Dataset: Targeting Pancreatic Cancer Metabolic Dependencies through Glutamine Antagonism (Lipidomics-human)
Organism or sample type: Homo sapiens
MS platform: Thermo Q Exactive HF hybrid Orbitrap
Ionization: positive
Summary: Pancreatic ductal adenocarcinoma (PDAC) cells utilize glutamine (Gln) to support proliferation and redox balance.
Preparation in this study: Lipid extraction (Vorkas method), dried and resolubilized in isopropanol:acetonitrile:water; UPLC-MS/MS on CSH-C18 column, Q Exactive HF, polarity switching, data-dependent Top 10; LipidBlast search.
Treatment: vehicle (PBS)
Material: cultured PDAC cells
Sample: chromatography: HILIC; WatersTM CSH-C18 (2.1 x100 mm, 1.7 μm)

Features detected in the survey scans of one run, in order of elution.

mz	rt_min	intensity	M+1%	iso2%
77.7718	16.33	2.2e4	-	-
121.5020	16.35	1.9e4	-	-
218.9842	16.37	5.9e4	-	-
121.4801	16.47	2.4e4	-	-
164.1283	16.49	3.5e4	-	-
77.7709	16.51	2.2e4	-	-
120.9726	16.51	2.1e4	-	-
238.9492	16.54	1.9e4	-	-
121.4782	16.56	2.5e4	-	-
138.9883	16.58	3.2e4	-	-
73.0768	16.60	4.8e4	-	-
77.7485	16.63	2.1e4	-	-
98.9952	16.65	4.7e4	-	-
123.0658	16.65	2.4e4	-	-
121.4772	16.65	2.3e4	-	-
203.0067	16.67	3.0e4	-	-
217.9502	16.67	2.7e4	-	-
229.9499	16.67	2.5e4	-	-
199.0060	16.67	2.5e4	-	-
214.6470	16.67	1.9e4	-	-
121.5240	16.70	2.5e4	-	-
77.7723	16.72	2.2e4	-	-
121.5011	16.72	1.9e4	-	-
98.0096	16.77	3.6e4	-	-
121.4795	16.77	2.7e4	-	-
76.0765	16.81	3.4e4	-	-
185.1286	16.84	8.5e4	16	-
369.2490	16.86	5.5e4	17	-
77.7732	16.86	2.4e4	-	-
77.7500	16.86	2.2e4	-	-
121.5256	16.90	2.6e4	-	-
121.5031	16.90	1.9e4	-	-
77.7510	16.93	2.1e4	-	-
157.0286	16.95	4.5e4	-	-
179.1286	17.00	4.4e4	-	-
121.4802	17.00	2.7e4	-	-
152.0919	17.02	3.2e4	-	-
357.2489	17.02	2.7e4	-	-
121.5270	17.04	2.6e4	-	-
77.7514	17.04	2.2e4	-	-
77.7741	17.04	2.1e4	-	-
121.4830	17.07	2.5e4	-	-
276.0711	17.09	2.2e4	-	-
194.0450	17.11	2.0e4	-	-
84.0451	17.11	2.0e4	-	-
304.0657	17.14	6.2e4	16	-
344.0582	17.14	5.5e4	-	-
367.1339	17.14	4.4e4	16	-
212.1513	17.14	3.2e4	-	-
121.5253	17.14	2.6e4	-	-
98.0092	17.16	3.3e4	-	-
401.0494	17.16	2.9e4	-	-
243.1576	17.18	4.2e4	28	-
77.7740	17.21	2.2e4	-	-
121.5045	17.21	2.0e4	-	-
97.9745	17.23	3.1e4	-	-
138.9887	17.23	3.0e4	-	-
212.0400	17.23	2.7e4	-	-
123.0159	17.23	2.5e4	-	-
139.0486	17.25	2.1e4	-	-
121.5038	17.25	1.9e4	-	-
212.1517	17.32	2.8e4	-	-
123.0165	17.37	2.3e4	-	-
121.5242	17.42	2.2e4	-	-
121.5027	17.42	1.9e4	-	-
74.0721	17.46	3.8e4	-	-
127.1231	17.46	2.2e4	-	-
77.7510	17.48	2.2e4	-	-
279.0930	17.51	4.3e4	-	-
123.0648	17.51	2.6e4	-	-
147.9838	17.51	1.9e4	-	-
180.0445	17.53	1.5e5	-	-
212.9859	17.53	1.2e5	-	-
121.4811	17.53	2.7e4	-	-
117.1025	17.53	2.1e4	-	-
168.0690	17.53	1.9e4	-	-
233.9148	17.55	4.8e4	-	-
212.0399	17.58	2.8e4	-	-
138.9886	17.62	3.4e4	-	-
139.0482	17.62	2.7e4	-	-
121.4820	17.62	2.4e4	-	-
77.7512	17.62	2.1e4	-	-
121.5040	17.62	2.0e4	-	-
121.4810	17.64	2.7e4	-	-
121.5033	17.64	2.0e4	-	-
139.0473	17.71	3.3e4	-	-
123.0652	17.71	2.6e4	-	-
116.0709	17.74	1.0e5	-	-
77.7725	17.74	2.2e4	-	-
133.0973	17.81	6.5e4	-	-
115.0869	17.81	2.2e4	-	-
77.7742	17.81	2.0e4	-	-
83.0862	17.85	7.1e4	-	-
77.7730	17.90	2.2e4	-	-
218.9747	17.94	2.3e4	-	-
77.7502	18.01	2.2e4	-	-
172.1162	18.01	2.1e4	-	-
121.5006	18.06	1.9e4	-	-
121.4792	18.08	2.6e4	-	-
231.9828	18.08	2.0e4	-	-
77.7503	18.11	2.0e4	-	-
156.9828	18.22	2.0e4	-	-
121.5218	18.24	2.7e4	-	-
211.9521	18.36	4.9e4	-	-
97.9740	18.41	3.1e4	-	-
121.5185	18.41	2.2e4	-	-
123.5944	18.43	4.7e4	-	-
121.4764	18.43	2.7e4	-	-
77.7708	18.46	2.2e4	-	-
97.9743	18.60	3.4e4	-	-
138.9883	18.60	3.3e4	-	-
212.0400	18.60	3.0e4	-	-
123.0159	18.60	2.6e4	-	-
121.5223	18.60	2.3e4	-	-
121.4770	18.69	2.3e4	-	-
101.9847	18.73	5.4e4	-	-
195.9745	18.76	8.2e4	-	-
77.7480	18.76	2.1e4	-	-
121.4994	18.76	2.0e4	-	-
77.7474	18.78	2.0e4	-	-
247.9603	18.80	3.6e4	-	-
123.0165	18.80	2.4e4	-	-
157.9796	18.85	2.4e4	-	-
121.5203	18.87	2.5e4	-	-
77.7697	18.87	2.2e4	-	-
97.9746	18.89	3.2e4	-	-
138.9888	18.89	3.1e4	-	-
121.4759	18.89	2.6e4	-	-
245.9273	18.94	3.5e4	-	-
199.0754	19.10	2.8e4	-	-
77.7702	19.10	2.2e4	-	-
77.7476	19.12	2.2e4	-	-
121.4981	19.12	2.0e4	-	-
203.0069	19.12	1.9e4	-	-
121.5207	19.15	2.6e4	-	-
77.7708	19.17	2.3e4	-	-
121.4755	19.22	2.6e4	-	-
110.0604	19.29	3.4e4	-	-
257.9325	19.35	1.2e5	-	-
226.0862	19.35	4.3e4	-	-
191.1027	19.35	3.0e4	-	-
199.1169	19.35	2.7e4	-	-
138.9890	19.35	2.2e4	-	-
88.0876	19.38	4.6e4	-	-
139.0475	19.38	3.1e4	-	-
234.1003	19.40	3.1e4	-	-
129.1025	19.40	2.6e4	-	-
121.4774	19.45	2.7e4	-	-
128.0708	19.47	2.7e4	-	-
77.7482	19.47	2.1e4	-	-
121.5000	19.54	1.9e4	-	-
77.7712	19.56	2.3e4	-	-
130.0976	19.58	3.2e4	-	-
172.1162	19.58	2.0e4	-	-
77.7718	19.63	2.1e4	-	-
77.7493	19.63	2.0e4	-	-
252.1628	19.75	1.0e5	7	-
121.5213	19.75	2.5e4	-	-
121.5212	19.80	2.6e4	-	-
121.4753	19.84	2.6e4	-	-
77.7476	19.84	2.1e4	-	-
337.8985	19.94	8.4e4	-	-
154.9481	19.96	3.1e4	-	-
77.7702	19.96	2.2e4	-	-
121.5207	19.96	2.1e4	-	-
85.0767	20.07	6.0e4	-	-
99.0922	20.07	6.0e4	-	-
212.0387	20.16	3.0e4	-	-
138.9880	20.16	2.9e4	-	-
123.0157	20.16	2.5e4	-	-
77.7697	20.16	2.4e4	-	-
144.9503	20.16	2.0e4	-	-
121.4769	20.19	2.0e4	-	-
121.5212	20.26	2.4e4	-	-
138.1054	20.26	2.3e4	-	-
77.7709	20.26	1.9e4	-	-
185.1722	20.30	4.9e4	-	-
97.9748	20.30	2.8e4	-	-
138.9891	20.30	2.4e4	-	-
144.9514	20.30	1.9e4	-	-
168.0690	20.30	1.9e4	-	-
98.0092	20.35	3.2e4	-	-
145.0135	20.35	2.0e4	-	-
185.1723	20.37	6.6e4	-	-
212.1502	20.37	3.1e4	-	-
123.0653	20.37	2.4e4	-	-
77.7472	20.37	2.4e4	-	-
229.1171	20.40	3.9e4	-	-
167.1037	20.42	4.6e4	-	-
128.0820	20.42	1.9e4	-	-
184.1305	20.44	6.9e4	-	-
121.4756	20.44	2.8e4	-	-
121.4975	20.44	2.1e4	-	-
207.1092	20.44	2.0e4	-	-
122.0847	20.46	3.1e4	-	-
121.5190	20.46	2.6e4	-	-
138.1055	20.49	6.1e4	-	-
77.7697	20.49	2.3e4	-	-
77.7474	20.49	2.2e4	-	-
188.9235	20.51	3.2e4	-	-
187.1315	20.51	2.0e4	-	-
264.1003	20.53	2.9e4	-	-
77.7475	20.53	2.2e4	-	-
77.7696	20.53	2.0e4	-	-
185.0830	20.56	3.7e4	-	-
77.7464	20.58	2.2e4	-	-
121.4750	20.60	2.8e4	-	-
97.9742	20.67	3.3e4	-	-
212.0388	20.67	3.2e4	-	-
121.4738	20.67	2.7e4	-	-
123.0157	20.67	2.6e4	-	-
121.5179	20.67	2.4e4	-	-
75.0764	20.69	2.2e4	-	-
136.1029	20.74	8.0e4	-	-
121.5197	20.74	2.7e4	-	-
120.0951	20.76	3.2e4	-	-
212.1521	20.76	2.9e4	-	-
98.0098	20.76	2.8e4	-	-
156.9828	20.81	1.9e4	-	-
121.5195	20.83	2.3e4	-	-
121.5200	20.92	2.2e4	-	-
77.7700	20.95	2.2e4	-	-
77.7706	21.09	2.2e4	-	-
77.7479	21.09	2.1e4	-	-
121.5217	21.11	2.4e4	-	-
77.7465	21.20	2.1e4	-	-
121.5199	21.37	2.4e4	-	-
337.8779	21.39	2.6e4	-	-
98.0096	21.41	3.1e4	-	-
212.1518	21.41	2.8e4	-	-
139.0479	21.41	2.5e4	-	-
121.4769	21.41	2.4e4	-	-
123.0657	21.41	2.2e4	-	-
145.0142	21.41	2.0e4	-	-
77.7478	21.43	2.2e4	-	-
121.4972	21.55	1.9e4	-	-
121.4759	21.60	2.6e4	-	-
138.9882	21.62	2.6e4	-	-
121.5181	21.64	2.5e4	-	-
206.9340	21.71	2.7e4	-	-
77.7694	21.73	2.2e4	-	-
100.0249	21.80	1.4e5	-	-
121.5201	21.80	2.4e4	-	-
204.9010	21.83	7.6e4	-	-
84.0120	21.83	2.7e4	-	-
77.7693	21.83	2.3e4	-	-
97.9745	21.90	3.2e4	-	-
212.0399	21.90	3.1e4	-	-
263.9100	21.90	3.0e4	-	-
321.9004	21.90	2.7e4	-	-
121.5208	21.90	2.6e4	-	-
77.7475	21.90	2.2e4	-	-
124.9561	21.94	2.1e4	-	-
121.5180	22.01	2.6e4	-	-
173.9926	22.10	3.1e4	-	-
121.4741	22.13	2.6e4	-	-
77.7461	22.13	2.1e4	-	-
199.0060	22.13	1.9e4	-	-
77.7690	22.29	2.3e4	-	-
121.4747	22.34	2.4e4	-	-
142.0518	22.36	3.4e4	-	-
77.7693	22.36	2.1e4	-	-
121.4964	22.36	1.9e4	-	-
121.5187	22.38	2.6e4	-	-
77.7466	22.38	2.3e4	-	-
125.9538	22.41	1.2e5	-	-
97.9742	22.41	3.2e4	-	-
123.0161	22.41	2.3e4	-	-
77.7686	22.41	2.2e4	-	-
82.0145	22.43	1.8e5	-	-
121.4951	22.43	2.0e4	-	-
74.1085	22.50	2.8e4	-	-
212.1514	22.52	3.2e4	-	-
77.7682	22.52	2.1e4	-	-
121.5174	22.54	2.6e4	-	-
114.9555	22.59	2.0e4	-	-
121.4732	22.61	2.5e4	-	-
296.8515	22.64	2.1e4	-	-
77.7459	22.66	2.0e4	-	-
74.0859	22.68	2.4e4	-	-
121.5204	22.73	2.2e4	-	-
83.0153	22.75	2.2e4	-	-
77.7689	22.75	2.1e4	-	-
121.5174	22.77	2.6e4	-	-
158.1734	22.80	2.1e4	-	-
77.7686	22.84	2.2e4	-	-
121.4966	22.84	2.0e4	-	-
121.4734	22.87	2.5e4	-	-
121.5178	22.89	2.4e4	-	-
77.7459	22.89	2.2e4	-	-
77.7458	23.00	2.2e4	-	-
154.9479	23.10	4.7e4	-	-
159.0079	23.10	2.0e4	-	-
74.0856	23.12	2.7e4	-	-
77.7463	23.12	2.1e4	-	-
121.5183	23.17	2.5e4	-	-
121.4969	23.17	1.9e4	-	-
98.0096	23.19	3.0e4	-	-
74.1089	23.19	2.6e4	-	-
382.3155	23.21	3.8e4	-	-
121.4990	23.23	1.9e4	-	-
121.4755	23.26	2.4e4	-	-
77.7703	23.28	2.2e4	-	-
121.5196	23.30	2.4e4	-	-
77.7472	23.30	2.3e4	-	-
77.7694	23.33	2.3e4	-	-
121.4772	23.35	2.6e4	-	-
121.5214	23.40	2.3e4	-	-
197.0170	23.40	2.1e4	-	-
198.0010	23.42	2.5e4	-	-
77.7702	23.42	2.2e4	-	-
170.9255	23.44	1.1e5	-	-
212.0389	23.44	3.2e4	-	-
77.7474	23.49	2.3e4	-	-
121.5194	23.49	2.3e4	-	-
119.0398	23.54	6.7e4	-	-
102.0135	23.63	2.6e4	-	-
143.0109	23.65	3.0e4	-	-
77.7706	23.68	2.0e4	-	-
120.0239	23.70	6.3e4	-	-
220.9196	23.75	6.4e4	-	-
121.5199	23.81	2.6e4	-	-
121.4756	23.84	2.7e4	-	-
77.7693	23.84	2.1e4	-	-
98.0096	23.88	2.8e4	-	-
181.9390	23.95	2.4e4	-	-
121.5178	23.95	2.4e4	-	-
121.4979	24.00	1.9e4	-	-
236.8971	24.02	1.4e5	-	-
97.9747	24.04	2.7e4	-	-
212.0402	24.04	2.6e4	-	-
121.4744	24.04	2.5e4	-	-
203.1716	24.04	2.2e4	-	-
138.9889	24.04	2.1e4	-	-
144.9504	24.07	2.0e4	-	-
77.7465	24.09	2.1e4	-	-
98.0092	24.11	2.7e4	-	-
123.0651	24.11	1.9e4	-	-
77.7704	24.14	2.2e4	-	-
260.9119	24.23	5.3e4	-	-
121.5208	24.23	2.2e4	-	-
224.9144	24.25	2.2e4	-	-
212.1503	24.27	2.7e4	-	-
116.0821	24.30	2.3e4	-	-
121.5218	24.32	2.6e4	-	-
302.8685	24.35	6.3e4	-	-
77.7482	24.35	2.1e4	-	-
368.8400	24.39	2.7e4	-	-
434.8113	24.41	2.6e4	-	-
342.8609	24.44	2.2e4	-	-
121.4802	24.46	2.4e4	-	-
203.2749	24.46	2.3e4	-	-
145.0137	24.46	2.1e4	-	-
265.1444	24.48	5.3e4	12	-
162.0088	24.48	3.4e4	-	-
179.0354	24.51	2.4e4	-	-
128.9801	24.53	6.6e4	-	-
250.0507	24.56	1.2e5	7	-
128.9794	24.56	8.0e4	-	-
267.1426	24.56	2.2e4	-	-
128.9270	24.58	1.2e5	-	-
121.4781	24.58	2.9e4	-	-
74.0855	24.58	2.7e4	-	-
144.9506	24.58	1.9e4	-	-
121.5228	24.63	4.1e4	-	-
463.8331	24.63	2.2e4	-	-
124.0039	24.63	1.9e4	-	-
121.4798	24.66	5.0e4	-	-
203.1701	24.66	2.5e4	-	-
228.0064	24.66	2.1e4	-	-
516.8149	24.66	1.9e4	-	-
135.1017	24.68	2.2e4	-	-
74.0855	24.70	3.1e4	-	-
160.9163	24.70	2.7e4	-	-
142.1339	24.70	2.1e4	-	-
198.1238	24.70	1.9e4	-	-
77.7485	24.72	7.3e4	-	-
77.7700	24.72	3.1e4	-	-
216.2262	24.72	2.4e4	-	-
77.7355	24.72	2.2e4	-	-
121.5234	24.75	8.6e4	-	-
486.0152	24.75	3.8e4	-	-
129.2742	24.75	3.1e4	-	-
142.9480	24.75	3.1e4	-	-
204.9128	24.75	2.9e4	-	-
572.8052	24.75	2.6e4	-	-
180.9395	24.75	2.4e4	-	-
203.1715	24.75	2.1e4	-	-
77.7500	24.77	9.7e4	-	-
77.7709	24.77	7.5e4	-	-
256.0586	24.77	7.2e4	-	-
605.7901	24.77	5.4e4	-	-
77.7375	24.77	4.5e4	-	-
228.9336	24.77	3.7e4	-	-
290.8836	24.77	3.6e4	-	-
332.8517	24.77	3.3e4	-	-
128.8988	24.77	3.1e4	-	-
602.7820	24.77	2.4e4	-	-
674.8369	24.77	2.2e4	-	-
145.0139	24.77	2.1e4	-	-
